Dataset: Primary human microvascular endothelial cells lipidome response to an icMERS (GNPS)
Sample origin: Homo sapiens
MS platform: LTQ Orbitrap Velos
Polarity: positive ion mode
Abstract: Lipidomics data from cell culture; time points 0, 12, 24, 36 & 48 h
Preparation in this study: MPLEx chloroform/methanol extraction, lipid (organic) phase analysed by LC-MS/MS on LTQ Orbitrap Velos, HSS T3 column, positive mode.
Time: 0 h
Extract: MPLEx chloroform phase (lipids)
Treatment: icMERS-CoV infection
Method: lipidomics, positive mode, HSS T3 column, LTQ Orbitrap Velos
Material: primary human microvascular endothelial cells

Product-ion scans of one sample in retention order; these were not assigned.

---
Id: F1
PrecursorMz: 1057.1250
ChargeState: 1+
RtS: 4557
peaks:
- mz: 184.0736
  intensity: 77
- mz: 189.8036
  intensity: 68
- mz: 209.0509
  intensity: 69
- mz: 213.8101
  intensity: 64
- mz: 277.8730
  intensity: 68
- mz: 288.1689
  intensity: 78
- mz: 328.0356
  intensity: 57
- mz: 328.0482
  intensity: 57
- mz: 358.1180
  intensity: 67
- mz: 418.7953
  intensity: 68
- mz: 457.9485
  intensity: 68
- mz: 474.4123
  intensity: 69
- mz: 672.8666
  intensity: 93
- mz: 677.9640
  intensity: 74
- mz: 703.1024
  intensity: 80
- mz: 814.6668
  intensity: 68
- mz: 1039.1110
  intensity: 100

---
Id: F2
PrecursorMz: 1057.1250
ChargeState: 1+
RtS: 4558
peaks:
- mz: 353.1425
  intensity: 5
- mz: 356.7089
  intensity: 8
- mz: 423.4978
  intensity: 8
- mz: 425.0380
  intensity: 6
- mz: 573.8431
  intensity: 5
- mz: 660.6771
  intensity: 8
- mz: 716.9197
  intensity: 7
- mz: 743.0734
  intensity: 7
- mz: 755.2787
  intensity: 6
- mz: 804.7021
  intensity: 8
- mz: 805.8090
  intensity: 6
- mz: 994.1033
  intensity: 8
- mz: 996.6703
  intensity: 9
- mz: 997.4211
  intensity: 7
- mz: 1001.1344
  intensity: 10
- mz: 1004.3694
  intensity: 23
- mz: 1011.5283
  intensity: 9
- mz: 1021.6757
  intensity: 19
- mz: 1022.3671
  intensity: 60
- mz: 1023.4310
  intensity: 9
- mz: 1039.2471
  intensity: 100
- mz: 1040.2147
  intensity: 91

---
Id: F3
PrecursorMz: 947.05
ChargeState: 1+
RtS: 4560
peaks:
- mz: 183.1192
  intensity: 2
- mz: 184.2287
  intensity: 2
- mz: 197.1417
  intensity: 2
- mz: 198.2274
  intensity: 2
- mz: 211.2639
  intensity: 1
- mz: 225.2286
  intensity: 1
- mz: 300.3515
  intensity: 1
- mz: 324.2854
  intensity: 1
- mz: 354.3856
  intensity: 1
- mz: 372.3359
  intensity: 2
- mz: 591.6927
  intensity: 1
- mz: 606.7261
  intensity: 1
- mz: 647.6777
  intensity: 1
- mz: 675.7460
  intensity: 2
- mz: 884.2224
  intensity: 2
- mz: 910.8896
  intensity: 3
- mz: 912.1537
  intensity: 2
- mz: 915.0463
  intensity: 2
- mz: 927.8977
  intensity: 6
- mz: 929.1717
  intensity: 36
- mz: 930.0552
  intensity: 100
- mz: 930.6848
  intensity: 2

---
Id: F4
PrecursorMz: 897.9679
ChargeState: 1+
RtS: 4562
peaks:
- mz: 463.5452
  intensity: 10
- mz: 491.5671
  intensity: 6
- mz: 519.5536
  intensity: 8
- mz: 533.5857
  intensity: 6
- mz: 561.8017
  intensity: 7
- mz: 589.8173
  intensity: 7
- mz: 603.8522
  intensity: 8
- mz: 631.7780
  intensity: 9
- mz: 645.8292
  intensity: 8
- mz: 673.9058
  intensity: 8
- mz: 687.7958
  intensity: 7
- mz: 715.8976
  intensity: 9
- mz: 729.8945
  intensity: 8
- mz: 757.9306
  intensity: 7
- mz: 772.0361
  intensity: 7
- mz: 799.9267
  intensity: 8
- mz: 814.0278
  intensity: 10
- mz: 828.0185
  intensity: 11
- mz: 841.9744
  intensity: 7
- mz: 871.1228
  intensity: 7
- mz: 880.0273
  intensity: 100
- mz: 880.9064
  intensity: 10

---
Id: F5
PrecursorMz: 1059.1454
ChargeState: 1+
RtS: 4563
peaks:
- mz: 664.7020
  intensity: 4
- mz: 717.8520
  intensity: 4
- mz: 734.7773
  intensity: 5
- mz: 743.7867
  intensity: 4
- mz: 759.7321
  intensity: 4
- mz: 762.5738
  intensity: 4
- mz: 787.8385
  intensity: 4
- mz: 835.0076
  intensity: 3
- mz: 978.1570
  intensity: 4
- mz: 983.1865
  intensity: 18
- mz: 984.1779
  intensity: 5
- mz: 996.3023
  intensity: 4
- mz: 999.1808
  intensity: 3
- mz: 1001.4197
  intensity: 3
- mz: 1003.4360
  intensity: 8
- mz: 1006.2993
  intensity: 33
- mz: 1013.2028
  intensity: 5
- mz: 1022.9056
  intensity: 11
- mz: 1024.1925
  intensity: 67
- mz: 1039.1882
  intensity: 5
- mz: 1041.1627
  intensity: 72
- mz: 1042.2355
  intensity: 100

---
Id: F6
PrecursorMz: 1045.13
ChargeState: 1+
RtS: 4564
peaks:
- mz: 579.5864
  intensity: 2
- mz: 646.7983
  intensity: 3
- mz: 689.8619
  intensity: 3
- mz: 719.8939
  intensity: 2
- mz: 745.8602
  intensity: 3
- mz: 928.1017
  intensity: 3
- mz: 933.0652
  intensity: 3
- mz: 971.3136
  intensity: 4
- mz: 982.2272
  intensity: 2
- mz: 984.8895
  intensity: 2
- mz: 985.7962
  intensity: 2
- mz: 989.2094
  intensity: 3
- mz: 989.9745
  intensity: 2
- mz: 992.1281
  intensity: 17
- mz: 1003.1938
  intensity: 2
- mz: 1009.4804
  intensity: 15
- mz: 1010.1508
  intensity: 100
- mz: 1010.9978
  intensity: 2
- mz: 1026.6492
  intensity: 8
- mz: 1027.4089
  intensity: 24
- mz: 1028.1790
  intensity: 63
- mz: 1045.1394
  intensity: 44

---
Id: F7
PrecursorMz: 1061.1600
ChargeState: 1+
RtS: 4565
peaks:
- mz: 465.6987
  intensity: 1
- mz: 964.1495
  intensity: 1
- mz: 1006.1281
  intensity: 4
- mz: 1008.2891
  intensity: 2
- mz: 1012.2697
  intensity: 2
- mz: 1025.2899
  intensity: 10
- mz: 1026.2876
  intensity: 9
- mz: 1042.6880
  intensity: 10
- mz: 1043.3436
  intensity: 100
- mz: 1044.4344
  intensity: 5

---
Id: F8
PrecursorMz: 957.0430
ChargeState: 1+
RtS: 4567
peaks:
- mz: 536.6800
  intensity: 5
- mz: 564.6251
  intensity: 3
- mz: 578.7090
  intensity: 4
- mz: 732.8969
  intensity: 3
- mz: 774.9505
  intensity: 5
- mz: 788.9752
  intensity: 3
- mz: 817.0145
  intensity: 4
- mz: 831.0471
  intensity: 5
- mz: 859.0701
  intensity: 12
- mz: 873.1328
  intensity: 4
- mz: 897.3297
  intensity: 3
- mz: 899.1601
  intensity: 8
- mz: 900.2988
  intensity: 4
- mz: 901.1139
  intensity: 5
- mz: 915.1476
  intensity: 8
- mz: 921.1119
  intensity: 9
- mz: 922.1716
  intensity: 48
- mz: 923.2577
  intensity: 4
- mz: 925.1981
  intensity: 3
- mz: 938.3382
  intensity: 7
- mz: 939.2059
  intensity: 68
- mz: 940.1438
  intensity: 100

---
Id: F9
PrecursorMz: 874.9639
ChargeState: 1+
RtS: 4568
peaks:
- mz: 95.0852
  intensity: 1
- mz: 101.1330
  intensity: 1
- mz: 125.1324
  intensity: 1
- mz: 182.9572
  intensity: 1
- mz: 184.0730
  intensity: 18
- mz: 250.2325
  intensity: 1
- mz: 300.3254
  intensity: 1
- mz: 356.3871
  intensity: 3
- mz: 365.9536
  intensity: 1
- mz: 372.1898
  intensity: 1
- mz: 473.4334
  intensity: 1
- mz: 562.6290
  intensity: 3
- mz: 590.6562
  intensity: 2
- mz: 597.3169
  intensity: 1
- mz: 601.5175
  intensity: 2
- mz: 618.6921
  intensity: 1
- mz: 634.4397
  intensity: 1
- mz: 634.4878
  intensity: 1
- mz: 856.9588
  intensity: 5
- mz: 874.9664
  intensity: 100

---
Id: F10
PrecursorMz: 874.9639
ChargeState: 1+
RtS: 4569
peaks:
- mz: 184.1165
  intensity: 3
- mz: 338.3865
  intensity: 2
- mz: 552.7567
  intensity: 3
- mz: 562.7128
  intensity: 2
- mz: 563.6635
  intensity: 1
- mz: 575.6238
  intensity: 9
- mz: 577.5831
  intensity: 4
- mz: 590.6732
  intensity: 2
- mz: 601.5293
  intensity: 8
- mz: 603.6938
  intensity: 3
- mz: 618.7242
  intensity: 1
- mz: 689.7512
  intensity: 8
- mz: 720.8721
  intensity: 1
- mz: 829.1438
  intensity: 4
- mz: 840.0120
  intensity: 2
- mz: 856.9440
  intensity: 31
- mz: 857.9861
  intensity: 100

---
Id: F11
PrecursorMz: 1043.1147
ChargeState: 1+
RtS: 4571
peaks:
- mz: 687.6502
  intensity: 3
- mz: 715.7164
  intensity: 2
- mz: 950.1692
  intensity: 2
- mz: 969.2003
  intensity: 7
- mz: 983.2239
  intensity: 2
- mz: 986.9227
  intensity: 1
- mz: 990.0679
  intensity: 14
- mz: 1008.0851
  intensity: 100
- mz: 1025.1062
  intensity: 17
- mz: 1026.0959
  intensity: 29

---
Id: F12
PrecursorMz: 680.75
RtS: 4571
peaks:
- mz: 338.3774
  intensity: 2
- mz: 339.3803
  intensity: 5
- mz: 340.3842
  intensity: 2
- mz: 356.3879
  intensity: 49
- mz: 357.3909
  intensity: 100
- mz: 358.3939
  intensity: 51
